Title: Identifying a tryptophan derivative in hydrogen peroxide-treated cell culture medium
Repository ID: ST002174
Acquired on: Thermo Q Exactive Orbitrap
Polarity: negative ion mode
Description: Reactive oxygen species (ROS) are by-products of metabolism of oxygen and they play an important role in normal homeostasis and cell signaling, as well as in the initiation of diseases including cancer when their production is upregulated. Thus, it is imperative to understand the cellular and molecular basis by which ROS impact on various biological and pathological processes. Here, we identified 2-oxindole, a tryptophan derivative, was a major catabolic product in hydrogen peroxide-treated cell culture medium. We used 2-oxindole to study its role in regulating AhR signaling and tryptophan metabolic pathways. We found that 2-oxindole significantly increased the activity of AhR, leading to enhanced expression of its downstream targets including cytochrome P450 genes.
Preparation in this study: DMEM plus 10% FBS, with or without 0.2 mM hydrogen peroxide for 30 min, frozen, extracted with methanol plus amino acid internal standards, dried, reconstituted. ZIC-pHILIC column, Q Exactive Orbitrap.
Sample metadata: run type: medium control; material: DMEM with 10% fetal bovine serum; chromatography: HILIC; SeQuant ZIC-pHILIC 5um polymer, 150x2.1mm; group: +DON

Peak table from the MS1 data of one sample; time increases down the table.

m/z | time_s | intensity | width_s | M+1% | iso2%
196.973 | 871 | 2.3e4 | 8 | - | -
353.541 | 871 | 2.1e4 | 16 | - | -
905.053 | 871 | 2.0e4 | 17 | - | -
186.998 | 871 | 1.9e4 | 16 | - | -
97.963 | 873 | 1.0e5 | 13 | - | -
232.874 | 873 | 9.2e4 | 19 | - | -
236.883 | 873 | 8.3e4 | 15 | - | -
232.883 | 873 | 6.3e4 | 28 | - | -
92.024 | 873 | 5.8e4 | 155 | - | -
98.973 | 873 | 5.4e4 | 12 | - | -
120.937 | 873 | 5.4e4 | 11 | - | -
434.814 | 873 | 4.9e4 | 15 | - | -
145.051 | 873 | 4.1e4 | 12 | - | -
308.048 | 873 | 2.8e4 | 21 | - | -
95.951 | 873 | 2.3e4 | 19 | - | -
138.066 | 873 | 2.0e4 | 55 | - | -
130.040 | 873 | 2.0e4 | 51 | - | -
157.131 | 873 | 1.7e4 | 16 | - | -
79.956 | 874 | 7.9e4 | 13 | - | -
412.844 | 874 | 6.5e4 | 13 | - | -
134.915 | 874 | 5.6e4 | 22 | - | -
198.918 | 874 | 5.2e4 | 15 | - | -
98.937 | 874 | 4.6e4 | 15 | - | -
180.942 | 874 | 4.4e4 | 21 | - | -
156.938 | 874 | 3.9e4 | 13 | - | -
178.912 | 874 | 3.6e4 | 13 | - | -
256.890 | 874 | 3.5e4 | 15 | - | -
330.851 | 874 | 2.9e4 | 21 | - | -
197.922 | 874 | 2.4e4 | 13 | - | -
218.913 | 874 | 2.4e4 | 19 | - | -
196.872 | 874 | 2.3e4 | 16 | - | -
97.222 | 874 | 2.1e4 | 13 | - | -
628.519 | 874 | 2.1e4 | 13 | - | -
158.126 | 874 | 1.9e4 | 21 | - | -
428.810 | 874 | 1.8e4 | 12 | - | -
575.247 | 874 | 1.8e4 | 8 | - | -
229.025 | 874 | 1.7e4 | 12 | - | -
450.792 | 875 | 4.7e4 | 15 | - | -
98.937 | 875 | 3.0e4 | 8 | - | -
100.959 | 875 | 2.7e4 | 13 | - | -
388.935 | 875 | 2.6e4 | 9 | - | -
220.178 | 875 | 2.3e4 | 21 | - | -
179.055 | 875 | 2.3e4 | 13 | - | -
294.891 | 875 | 2.3e4 | 9 | - | -
255.894 | 875 | 2.3e4 | 12 | - | -
196.973 | 875 | 2.1e4 | 9 | - | -
96.697 | 875 | 2.1e4 | 9 | - | -
461.767 | 875 | 2.1e4 | 15 | - | -
279.343 | 875 | 2.0e4 | 13 | - | -
149.046 | 875 | 2.0e4 | 31 | - | -
95.024 | 875 | 2.0e4 | 31 | - | -
226.267 | 875 | 1.8e4 | 16 | - | -
905.070 | 875 | 1.8e4 | 15 | - | -
330.842 | 876 | 1.7e5 | 16 | - | -
314.865 | 876 | 1.4e5 | 16 | 16 | 31
91.039 | 876 | 9.7e4 | 13 | - | -
259.839 | 876 | 2.7e4 | 15 | - | -
157.051 | 876 | 2.0e4 | 10 | - | -
428.819 | 876 | 1.9e4 | 16 | - | -
226.269 | 876 | 1.9e4 | 13 | - | -
532.793 | 876 | 1.7e4 | 15 | - | -
290.968 | 878 | 1.1e5 | 12 | - | -
136.952 | 878 | 4.2e4 | 21 | - | -
294.887 | 878 | 2.7e4 | 24 | - | -
217.908 | 878 | 2.4e4 | 20 | - | -
235.170 | 878 | 1.9e4 | 36 | - | -
336.847 | 879 | 2.8e4 | 19 | - | -
138.937 | 879 | 2.7e4 | 10 | - | -
352.824 | 879 | 2.5e4 | 20 | - | -
173.008 | 882 | 1.1e5 | 10 | 13 | 12
93.018 | 882 | 5.5e4 | 26 | - | -
91.029 | 882 | 4.5e4 | 53 | - | -
129.018 | 882 | 3.6e4 | 10 | - | -
336.868 | 882 | 3.5e4 | 9 | - | -
254.856 | 882 | 2.5e4 | 9 | - | -
147.067 | 882 | 2.5e4 | 16 | - | -
196.885 | 882 | 2.3e4 | 22 | - | -
91.005 | 882 | 2.3e4 | 36 | - | -
178.025 | 882 | 1.9e4 | 10 | - | -
358.841 | 882 | 1.7e4 | 6 | - | -
109.040 | 883 | 1.2e5 | 58 | 5 | -
132.056 | 883 | 7.5e4 | 54 | 8 | -
176.932 | 883 | 5.9e4 | 29 | - | -
145.051 | 883 | 5.8e4 | 9 | - | -
272.914 | 883 | 4.7e4 | 9 | - | -
122.035 | 883 | 4.0e4 | 21 | - | -
136.051 | 883 | 3.5e4 | 13 | - | -
120.056 | 883 | 3.3e4 | 51 | - | -
177.022 | 883 | 3.3e4 | 13 | - | -
121.051 | 883 | 3.2e4 | 55 | - | -
131.035 | 883 | 3.2e4 | 26 | - | -
148.051 | 883 | 3.2e4 | 18 | - | -
374.899 | 883 | 3.1e4 | 8 | - | -
110.035 | 883 | 2.8e4 | 41 | - | -
133.051 | 883 | 2.6e4 | 52 | - | -
186.078 | 883 | 2.6e4 | 12 | - | -
105.045 | 883 | 2.6e4 | 55 | - | -
296.922 | 883 | 2.5e4 | 9 | - | -
260.873 | 883 | 2.5e4 | 20 | - | -
218.944 | 883 | 2.3e4 | 8 | - | -
150.066 | 883 | 2.1e4 | 57 | - | -
108.019 | 883 | 2.1e4 | 14 | - | -
134.035 | 883 | 2.0e4 | 41 | - | -
171.066 | 883 | 2.0e4 | 10 | - | -
111.008 | 883 | 1.8e4 | 9 | - | -
68.013 | 883 | 1.8e4 | 13 | - | -
118.040 | 883 | 1.8e4 | 18 | - | -
121.040 | 883 | 1.7e4 | 41 | - | -
158.934 | 884 | 9.4e4 | 75 | - | -
238.891 | 884 | 4.7e4 | 8 | - | -
187.024 | 884 | 3.9e4 | 8 | - | -
253.914 | 884 | 2.5e4 | 10 | - | -
254.991 | 884 | 2.1e4 | 13 | - | -
216.918 | 886 | 1.1e5 | 40 | - | -
192.909 | 886 | 4.1e4 | 71 | - | -
330.892 | 886 | 3.9e4 | 15 | - | -
238.901 | 886 | 3.8e4 | 66 | - | -
192.947 | 886 | 2.3e4 | 15 | - | -
272.922 | 887 | 5.3e4 | 16 | - | -
426.880 | 887 | 2.1e4 | 19 | - | -
216.981 | 888 | 8.6e4 | 19 | 8 | -
271.925 | 888 | 6.3e4 | 19 | 21 | -
93.018 | 889 | 4.3e4 | 12 | - | -
194.946 | 889 | 2.7e4 | 84 | - | -
254.866 | 889 | 1.8e4 | 38 | - | -
126.903 | 891 | 2.1e4 | 142 | - | -
236.912 | 891 | 2.1e4 | 153 | - | -
175.024 | 892 | 9.9e4 | 11 | - | -
170.996 | 892 | 4.7e4 | 163 | - | -
133.013 | 892 | 2.7e4 | 87 | - | -
96.951 | 892 | 1.8e4 | 14 | - | -
174.946 | 895 | 1.8e5 | 81 | - | -
94.996 | 896 | 5.1e4 | 21 | - | -
139.006 | 896 | 3.2e4 | 86 | - | -
209.009 | 896 | 2.1e4 | 14 | - | -
330.902 | 896 | 2.0e4 | 33 | - | -
96.985 | 896 | 1.7e4 | 17 | - | -
252.924 | 898 | 7.1e4 | 40 | - | -
216.928 | 898 | 2.7e4 | 98 | - | -
234.913 | 898 | 2.6e4 | 41 | - | -
622.994 | 898 | 2.0e4 | 309 | 32 | -
136.961 | 900 | 3.3e4 | 184 | - | -
91.005 | 900 | 2.1e4 | 29 | - | -
205.035 | 902 | 2.2e4 | 33 | - | -
199.006 | 902 | 1.9e4 | 106 | - | -
94.963 | 904 | 4.9e4 | 50 | - | -
163.062 | 907 | 3.8e4 | 45 | - | -
136.949 | 909 | 4.9e4 | 188 | - | -
118.950 | 909 | 3.3e4 | 153 | - | -
336.899 | 909 | 2.9e4 | 154 | 28 | -
135.944 | 909 | 2.3e4 | 95 | - | -
180.951 | 909 | 1.7e4 | 110 | - | -
94.962 | 910 | 4.4e4 | 29 | - | -
236.921 | 911 | 1.9e4 | 145 | - | -
96.941 | 913 | 3.3e4 | 17 | - | -
158.943 | 914 | 5.3e4 | 237 | - | -
93.018 | 914 | 4.7e4 | 25 | - | -
128.901 | 914 | 2.1e4 | 149 | - | -
191.019 | 920 | 5.3e4 | 88 | - | -
94.996 | 920 | 5.1e4 | 21 | - | -
154.965 | 924 | 7.6e4 | 15 | - | -
91.039 | 927 | 6.7e4 | 29 | - | -
93.018 | 928 | 4.6e4 | 42 | - | -
192.919 | 928 | 3.8e4 | 244 | - | -
310.902 | 928 | 3.7e4 | 320 | - | -
309.078 | 928 | 2.9e4 | 14 | - | -
254.882 | 928 | 1.8e4 | 145 | - | -
172.916 | 934 | 1.7e4 | 18 | - | -
208.934 | 935 | 1.1e5 | 213 | - | -
286.912 | 935 | 2.5e4 | 123 | - | -
134.864 | 936 | 2.8e4 | 100 | - | -
147.029 | 936 | 2.2e4 | 89 | - | -
94.997 | 938 | 5.1e4 | 15 | - | -
224.916 | 938 | 2.6e4 | 238 | - | -
91.039 | 939 | 7.5e4 | 13 | - | -
174.954 | 939 | 6.7e4 | 54 | - | -
216.918 | 939 | 4.5e4 | 21 | - | -
131.035 | 939 | 4.0e4 | 21 | - | -
136.051 | 939 | 3.5e4 | 15 | - | -
258.891 | 939 | 1.7e4 | 195 | - | -
132.056 | 941 | 6.8e4 | 13 | - | -
145.051 | 941 | 4.1e4 | 15 | - | -
163.062 | 941 | 4.1e4 | 15 | - | -
148.051 | 941 | 3.7e4 | 14 | - | -
133.051 | 941 | 3.0e4 | 14 | - | -
121.051 | 941 | 2.9e4 | 14 | - | -
157.051 | 941 | 2.4e4 | 13 | - | -
120.056 | 941 | 2.3e4 | 19 | - | -
186.078 | 941 | 2.1e4 | 14 | - | -
147.067 | 941 | 2.0e4 | 15 | - | -
175.062 | 941 | 1.7e4 | 13 | - | -
134.035 | 942 | 2.1e4 | 24 | - | -
176.941 | 945 | 3.6e4 | 239 | - | -
150.066 | 945 | 2.4e4 | 17 | - | -
94.963 | 946 | 4.9e4 | 12 | - | -
107.043 | 946 | 2.8e4 | 17 | - | -
110.035 | 946 | 2.3e4 | 25 | - | -
105.045 | 946 | 1.9e4 | 56 | - | -
210.931 | 948 | 4.5e4 | 154 | - | -
149.046 | 948 | 1.8e4 | 22 | - | -
